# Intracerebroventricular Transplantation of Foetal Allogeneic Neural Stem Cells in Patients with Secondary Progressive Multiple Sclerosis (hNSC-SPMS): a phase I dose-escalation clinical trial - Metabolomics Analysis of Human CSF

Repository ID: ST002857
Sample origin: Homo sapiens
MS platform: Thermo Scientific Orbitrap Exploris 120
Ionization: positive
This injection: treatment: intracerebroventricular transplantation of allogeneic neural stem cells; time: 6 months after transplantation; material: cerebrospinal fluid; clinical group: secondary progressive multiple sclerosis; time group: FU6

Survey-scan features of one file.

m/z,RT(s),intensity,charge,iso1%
177.9671,75,6.2e4,-,-
270.9098,75,3.9e4,-,-
176.9719,75,6.7e5,1,3
171.9930,75,5.4e5,1,4
130.9665,75,4.0e5,-,-
148.9770,75,4.0e5,-,-
199.9879,75,3.5e5,1,7
114.9717,75,2.2e5,-,-
156.9660,75,1.9e5,-,-
292.3757,75,1.5e5,-,-
255.3755,75,1.2e5,-,-
266.8835,75,1.2e5,-,-
275.8888,75,1.1e5,-,-
159.9618,75,6.9e4,-,-
467.8014,75,6.3e4,-,-
259.4019,75,4.8e4,-,-
112.0181,75,4.7e5,-,-
556.1726,75,5.1e4,-,-
630.1921,75,4.6e4,-,-
100.0141,76,1.2e5,-,-
110.5218,76,6.4e4,-,-
100.5130,76,4.9e4,-,-
101.5089,76,9.7e4,-,-
175.0899,77,6.1e4,-,-
110.5219,77,6.8e4,-,-
99.0139,78,1.8e5,-,-
130.0080,78,7.6e4,-,-
350.0847,78,6.4e4,-,-
152.0706,79,1.8e5,-,-
328.1028,79,7.8e4,-,-
125.9864,79,6.6e4,-,-
345.1293,79,6.9e4,-,-
112.5197,80,4.0e4,-,-
90.0084,80,8.2e4,-,-
88.0232,80,4.6e4,-,-
170.0812,80,4.1e4,-,-
173.0808,81,5.4e4,-,-
367.1500,81,1.9e5,1,21
186.9809,81,8.7e4,-,-
116.9621,81,4.4e4,-,-
84.0809,81,1.2e5,-,-
96.9611,81,4.3e4,-,-
110.5216,82,6.3e4,-,-
120.0237,82,5.7e4,-,-
745.1545,82,4.2e4,-,-
108.5177,83,1.0e5,-,-
112.5197,83,4.9e4,-,-
279.2318,83,4.9e4,-,-
101.0599,83,4.6e4,-,-
120.5257,83,4.2e4,-,-
299.2581,83,2.1e5,-,-
595.1559,83,5.6e4,-,-
158.0029,83,3.7e5,-,-
262.0921,83,1.2e5,-,-
99.5313,83,1.2e5,-,-
120.0890,83,5.1e4,-,-
429.0887,84,4.8e4,-,-
447.1002,84,4.0e4,-,-
130.9046,84,4.2e4,-,-
87.0041,84,1.9e5,-,-
236.9387,84,5.6e4,-,-
128.9044,84,4.9e4,-,-
87.0806,85,2.3e5,-,-
79.0179,85,2.3e5,-,-
300.2614,85,4.1e4,-,-
143.0396,86,8.9e4,-,-
167.0896,86,5.7e5,-,-
297.0825,86,3.6e5,-,-
90.0084,86,6.3e4,-,-
141.9586,86,4.3e5,-,-
70.0125,86,1.5e5,-,-
153.9485,86,8.1e4,-,-
149.0597,86,6.0e4,-,-
110.5219,86,5.8e4,-,-
99.0138,87,1.8e5,-,-
176.0134,87,9.0e4,-,-
148.0185,87,5.2e4,-,-
120.0809,87,7.1e5,-,-
269.2111,87,1.6e5,-,-
200.9723,87,1.7e5,-,-
314.2771,87,1.5e5,-,-
90.0083,87,8.5e4,-,-
101.0599,87,5.8e4,-,-
259.0138,87,5.5e4,-,-
149.9529,88,2.0e5,-,-
119.0857,88,4.4e5,-,-
101.0963,88,1.5e5,-,-
101.0118,88,4.8e4,-,-
174.9765,88,4.7e4,-,-
91.0276,88,6.8e4,-,-
100.5129,88,4.1e4,-,-
121.0843,89,6.8e4,-,-
110.5218,89,6.6e4,-,-
143.9590,89,4.5e4,-,-
115.0391,89,1.0e5,-,-
178.9907,89,4.2e4,-,-
171.9591,89,3.9e4,-,-
135.0805,89,4.2e4,-,-
167.9634,89,7.6e4,-,-
118.0864,90,7.4e5,-,-
480.1573,90,8.7e4,-,-
103.0392,90,1.7e5,-,-
110.5218,91,6.6e4,-,-
113.0599,91,4.5e4,-,-
485.8121,91,6.7e4,-,-
68.9935,92,5.8e4,-,-
99.0139,93,1.9e5,-,-
119.5280,93,7.8e4,-,-
110.5219,93,6.4e4,-,-
151.9497,93,1.2e5,-,-
163.9402,93,4.2e4,-,-
122.0578,95,9.6e4,-,-
101.0793,95,5.7e4,-,-
169.9603,95,4.6e4,-,-
239.2369,97,9.3e4,-,-
112.5198,98,4.0e4,-,-
110.5218,100,4.7e4,-,-
125.0711,100,7.4e4,-,-
90.0084,100,6.3e4,-,-
110.5217,102,4.7e4,-,-
101.0599,102,5.1e4,-,-
156.0422,103,4.8e4,-,-
194.1176,103,1.3e5,-,-
204.9668,103,1.1e5,-,-
184.9609,103,6.5e4,-,-
227.9828,103,5.7e4,-,-
217.1046,104,1.8e5,-,-
303.8838,104,1.6e5,-,-
247.1665,104,1.2e5,-,-
252.0727,104,4.2e5,-,-
406.0970,104,1.4e5,-,-
312.1303,104,7.3e4,-,-
243.1829,104,7.3e4,-,-
173.0784,104,6.4e4,-,-
220.1180,104,1.3e5,-,-
561.1282,104,3.9e4,-,-
90.0085,105,1.1e5,-,-
110.5218,105,9.2e4,-,-
272.2301,105,7.2e4,-,-
232.1544,105,4.3e5,1,12
149.9560,105,2.4e5,-,-
182.0812,105,1.5e5,-,-
166.0863,105,1.3e5,-,-
112.5197,105,4.5e4,-,-
232.0274,105,7.8e4,-,-
173.1285,106,4.5e5,-,-
99.0139,106,1.6e5,-,-
195.1227,106,8.5e4,-,-
189.9798,106,3.9e4,-,-
413.1416,106,6.6e5,-,-
259.0138,106,2.3e5,-,-
290.0447,106,1.3e5,-,-
174.1125,106,1.2e5,-,-
155.1179,106,9.9e4,-,-
169.0185,106,8.0e4,-,-
169.9773,106,7.9e4,-,-
257.1471,106,5.5e4,-,-
231.0187,106,4.1e4,-,-
331.0712,106,4.0e4,-,-
298.0969,106,7.0e5,-,-
247.1288,106,2.9e5,-,-
157.0835,106,1.9e5,-,-
229.1547,106,7.6e4,-,-
256.1754,106,2.6e5,-,-
121.9663,106,2.1e5,-,-
284.2067,106,1.9e5,-,-
146.1176,106,1.7e5,-,-
258.2177,106,1.5e5,-,-
304.1502,106,1.1e5,-,-
126.0914,106,7.0e4,-,-
230.1863,106,5.0e4,-,-
275.1101,107,7.6e5,-,-
877.7692,107,3.2e5,-,-
136.1122,107,1.1e5,-,-
169.0972,107,5.6e4,-,-
199.1805,107,5.0e4,-,-
100.1123,107,4.5e4,-,-
261.1444,107,4.6e5,-,-
880.6026,107,2.1e5,-,-
159.0917,107,1.8e5,-,-
146.0600,107,1.1e5,-,-
754.6599,107,9.2e4,-,-
755.0891,107,7.3e4,-,-
147.9837,107,6.3e4,-,-
411.0938,107,4.2e4,-,-
145.0353,107,4.2e4,-,-
316.2119,107,7.2e5,-,-
328.2330,107,4.1e5,-,-
244.1543,107,3.5e5,-,-
209.1648,107,9.1e4,-,-
115.0755,107,8.4e4,-,-
84.0809,107,7.4e4,-,-
112.5196,107,7.1e4,-,-
117.9597,107,5.9e4,-,-
147.0309,107,5.7e4,-,-
158.9861,107,5.4e4,-,-
365.1935,107,5.3e4,-,-
101.1076,107,3.9e4,-,-
139.9880,107,3.9e4,-,-
319.1364,107,7.2e5,-,-
158.1175,107,4.5e5,-,-
314.1810,107,3.7e5,-,-
297.1544,107,2.2e5,-,-
295.1289,107,2.1e5,-,-
158.0964,107,1.6e5,-,-
160.0968,107,1.0e5,-,-
156.9907,107,9.7e4,-,-
174.0525,107,6.6e4,-,-
229.1367,107,6.1e4,-,-
267.1955,107,5.4e4,-,-
142.0863,107,4.9e4,-,-
110.0602,108,2.1e5,-,-
303.9993,108,1.2e5,-,-
144.5252,108,1.2e5,-,-
213.0758,108,6.0e4,-,-
83.0605,108,5.8e4,-,-
169.0347,108,5.6e4,-,-
169.0859,108,5.3e4,-,-
157.0859,108,4.3e4,-,-
358.2073,108,7.1e5,1,16
333.1157,108,3.2e5,-,-
143.1067,108,2.9e5,-,-
385.1447,108,1.0e5,-,-
225.1096,108,1.0e5,-,-
263.1391,108,7.3e4,-,-
634.1510,108,5.7e4,-,-
346.1972,108,5.7e4,-,-
155.0703,108,5.2e4,-,-
153.0910,108,4.3e4,-,-
407.1888,108,6.6e5,-,-
377.1418,108,4.8e5,-,-
372.1864,108,3.4e5,-,-
903.3765,108,3.1e5,-,-
421.1682,108,3.0e5,-,-
385.2069,108,2.3e5,-,-
744.5887,108,2.3e5,-,-
399.1861,108,7.9e4,-,-
415.2539,109,6.5e5,-,-
835.0459,109,4.5e5,-,-
163.0342,109,4.4e5,-,-
416.2127,109,3.7e5,-,-
259.0137,109,1.6e5,-,-
830.3551,109,1.4e5,-,-
834.8576,109,6.4e5,-,-
446.2597,109,6.0e5,-,-
451.2151,109,4.2e5,-,-
834.7319,109,3.6e5,-,-
956.4789,109,3.5e5,1,54
892.6467,109,3.4e5,-,-
956.1916,109,3.4e5,-,-
954.9051,109,3.0e5,-,-
837.0436,109,2.8e5,1,38
836.9182,109,2.5e5,-,-
892.9128,109,2.3e5,1,54
956.3350,109,2.3e5,-,-
956.4067,109,2.1e5,1,41
787.6881,109,1.7e5,-,-
837.1055,109,1.6e5,-,-
892.3795,109,1.6e5,3,153
957.5486,109,1.5e5,1,47
836.6668,109,1.1e5,-,-
787.7481,109,1.1e5,-,-
893.3800,109,1.1e5,3,127
465.1944,109,2.3e5,-,-
460.2391,109,2.0e5,-,-
892.4463,109,1.8e5,-,-
837.9804,109,1.4e5,-,-
112.5197,109,7.4e4,-,-
194.1176,109,1.7e5,-,-
893.7795,109,1.3e5,-,-
893.8459,109,1.2e5,-,-
838.9193,109,1.0e5,-,-
958.6198,109,8.9e4,-,-
227.1252,109,7.5e4,-,-
164.1434,110,1.2e5,-,-
459.2567,110,2.7e5,-,-
185.1285,110,8.9e4,-,-
561.1280,110,6.9e4,-,-
215.1253,110,3.8e5,-,-
110.5219,110,2.6e5,-,-
253.1409,110,1.5e5,-,-
189.1485,110,1.5e5,-,-
90.0082,110,1.1e5,-,-
737.6210,110,1.1e5,-,-
737.7324,110,8.5e4,-,-
130.9665,110,7.6e4,-,-
181.0720,110,7.3e4,-,-
153.1274,110,6.4e4,-,-
148.9770,110,5.9e4,-,-
163.0390,110,5.9e5,-,-
211.1304,110,3.7e5,-,-
171.1380,110,2.5e5,-,-
126.0551,110,1.1e5,-,-
223.0940,110,1.1e5,-,-
239.1754,110,9.5e4,-,-
143.1068,110,4.7e4,-,-
156.1019,111,7.2e5,-,-
115.0755,111,1.8e5,-,-
93.5039,111,1.5e5,-,-
156.9906,111,1.4e5,-,-
183.1016,111,1.1e5,-,-
283.1876,111,1.1e5,-,-
101.0600,111,8.8e4,-,-
170.1176,111,7.7e4,-,-
158.0812,111,5.4e4,-,-
327.2532,111,5.3e4,-,-
385.2198,111,6.2e5,-,-
363.2378,111,4.2e5,-,-
102.0341,111,4.0e5,-,-
269.1723,111,2.5e5,-,-
99.0139,111,2.5e5,-,-
169.0839,111,1.4e5,-,-
255.1565,111,1.1e5,-,-
272.2301,111,7.5e4,-,-
112.5191,111,6.4e4,-,-
213.1418,111,5.4e5,-,-
115.9643,111,1.6e5,-,-
237.2213,111,9.2e4,-,-
169.0859,111,8.4e4,-,-
115.0391,111,5.6e4,-,-
185.0802,111,5.0e4,-,-
84.0445,111,3.2e5,-,-
209.1285,111,1.3e5,-,-
128.0707,111,1.1e5,-,-
152.0473,111,8.3e4,-,-
269.1385,111,7.8e4,-,-
143.0340,111,7.5e4,-,-
114.0552,111,7.0e4,-,-
341.3051,111,6.7e4,-,-
146.0812,111,6.6e4,-,-
344.2149,111,6.1e4,-,-
117.9597,111,5.9e4,-,-
187.0965,111,5.9e4,-,-
111.9685,111,5.8e4,-,-
187.1263,111,5.4e4,-,-
173.0808,111,4.7e4,-,-
345.2271,112,1.8e5,-,-
257.1681,112,1.5e5,-,-
174.1124,112,9.5e4,-,-
862.8529,112,9.5e4,-,-
192.9762,112,1.8e5,-,-
90.0084,112,1.6e5,-,-
405.2385,112,1.4e5,-,-
253.2162,112,1.3e5,-,-
330.1629,112,1.3e5,-,-
73.0647,112,9.3e4,-,-
282.2792,112,8.0e4,-,-
118.0500,112,6.2e4,-,-
130.0500,112,6.0e4,-,-
155.0703,112,5.9e4,-,-
101.0963,112,5.4e4,-,-
217.0343,112,5.1e4,-,-
321.1309,112,1.7e5,-,-
110.0602,112,1.0e5,-,-
209.1147,112,9.2e4,-,-
411.0938,112,8.6e4,-,-
123.0806,112,8.5e4,-,-
862.4761,112,7.3e4,2,105
767.2029,112,7.1e4,-,-
94.0452,113,3.3e5,-,-
190.9793,113,2.9e5,-,-
102.5094,113,1.8e5,-,-
177.0498,113,1.3e5,-,-
169.1223,113,1.1e5,-,-
259.1539,113,7.1e4,-,-
143.1067,113,6.1e4,-,-
174.0292,113,4.8e4,-,-
279.2318,113,4.4e4,-,-
149.1172,113,6.7e5,-,-
111.5193,113,4.0e5,-,-
84.0809,113,1.2e5,-,-
111.0393,113,8.8e4,-,-
158.9861,113,7.1e4,-,-
104.5072,113,7.1e4,-,-
147.0309,113,7.0e4,-,-
265.1046,113,6.8e4,-,-
136.0619,113,6.6e4,-,-
155.9914,113,5.0e4,-,-
127.0755,113,4.7e4,-,-
151.0753,113,4.2e4,-,-
170.1175,113,3.9e4,-,-
100.0759,113,3.3e5,-,-
194.1151,113,1.7e5,-,-
170.0964,113,1.5e5,-,-
77.9987,113,1.2e5,-,-
103.5078,113,1.1e5,-,-
94.5024,113,1.0e5,-,-
172.1332,113,9.4e4,-,-
767.0927,113,8.5e4,-,-
116.1071,113,7.1e4,-,-
95.5018,113,6.9e4,-,-
102.0916,113,5.1e4,-,-
419.2641,113,5.0e4,-,-
223.1804,113,4.8e4,-,-
295.1517,113,4.0e4,-,-
115.0157,113,1.0e5,-,-
124.0394,113,8.5e4,-,-
126.9721,113,5.8e4,-,-
153.0910,113,4.7e4,-,-
129.0547,113,4.5e4,-,-
